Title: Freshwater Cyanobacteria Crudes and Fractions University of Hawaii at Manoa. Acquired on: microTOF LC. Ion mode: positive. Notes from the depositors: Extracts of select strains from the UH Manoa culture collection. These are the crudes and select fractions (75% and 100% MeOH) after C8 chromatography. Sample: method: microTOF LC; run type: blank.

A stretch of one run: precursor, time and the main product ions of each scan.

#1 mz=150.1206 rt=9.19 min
106.0638	3
115.0565	2
118.0569	3
119.0633	3
120.0731	18
121.0806	9
122.0869	2
132.0760	3
134.0901	48
135.0982	100
136.1023	18
150.1208	52

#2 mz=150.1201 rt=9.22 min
107.0684	4
120.0746	22
121.0818	6
134.0904	35
135.0968	100
136.0997	11
150.1189	47

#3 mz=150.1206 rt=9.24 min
92.0461	2
106.0611	4
117.0823	2
120.0730	7
121.0779	4
132.0732	2
134.0891	31
135.0969	100
136.1010	8
150.1207	55

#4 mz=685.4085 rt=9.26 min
178.0983	1
346.1562	1
388.3577	1
398.3452	1
497.2448	1
513.8706	1
629.3673	1
641.1438	1
677.4269	1
683.5248	1
685.4092	100

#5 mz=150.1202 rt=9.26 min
92.0583	3
105.0487	2
107.0698	5
118.0569	3
119.0702	3
120.0763	15
121.0791	5
134.0894	45
135.0980	100
136.0992	11
148.1066	4
150.1217	60

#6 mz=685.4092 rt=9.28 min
162.8952	1
183.2045	1
197.2336	1
244.0367	1
303.1764	1
309.1660	1
327.0597	1
329.2538	1
370.4052	1
386.3879	1
448.0772	1
454.2785	1
531.3130	1
585.0475	1
604.2756	1
615.4048	1
683.5262	1
685.4085	100

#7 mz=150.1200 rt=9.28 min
87.8988	3
106.0638	2
107.0640	6
109.0784	4
119.0748	7
120.0711	20
121.0818	4
122.0960	3
123.0891	3
132.0722	7
133.0861	4
134.0862	32
135.0967	100
136.0990	3
150.1224	73

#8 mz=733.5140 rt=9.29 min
251.1885	2
286.0224	2
342.2181	3
439.1821	3
440.1916	3
481.2424	4
495.2393	7
498.2548	3
551.2931	2
552.3123	5
577.4556	2
607.3605	5
608.3824	3
663.4128	3
688.4045	2
729.5943	2
731.5412	3
733.5123	100

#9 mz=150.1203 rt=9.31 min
94.0567	3
107.0640	3
117.0616	4
118.0638	4
119.0702	7
120.0776	35
121.0768	9
132.0732	3
134.0908	73
135.0986	100
136.0980	21
139.9223	6
148.1221	3
150.1204	79

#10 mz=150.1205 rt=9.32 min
91.0459	3
103.0462	2
106.0638	6
107.0596	4
108.0688	3
117.0636	2
119.0702	3
120.0793	15
121.0832	7
134.0904	35
135.0975	100
136.0998	12
138.0811	3
150.1186	50

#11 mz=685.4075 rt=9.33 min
150.1304	2
197.1083	1
299.0395	1
496.2408	1
497.2780	1
552.3075	2
601.9899	1
608.3732	2
609.3790	2
611.3790	2
624.7064	2
639.6436	1
681.3980	1
682.4170	2
682.5229	2
683.3942	2
683.5067	3
685.4097	100

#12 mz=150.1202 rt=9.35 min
93.0702	6
94.0567	4
103.0462	5
107.0676	5
114.9881	3
118.0638	4
118.9798	2
120.0741	67
133.0787	6
134.0892	49
135.0969	94
135.8431	5
136.0988	9
137.1016	5
139.1392	5
148.1066	3
150.1209	100
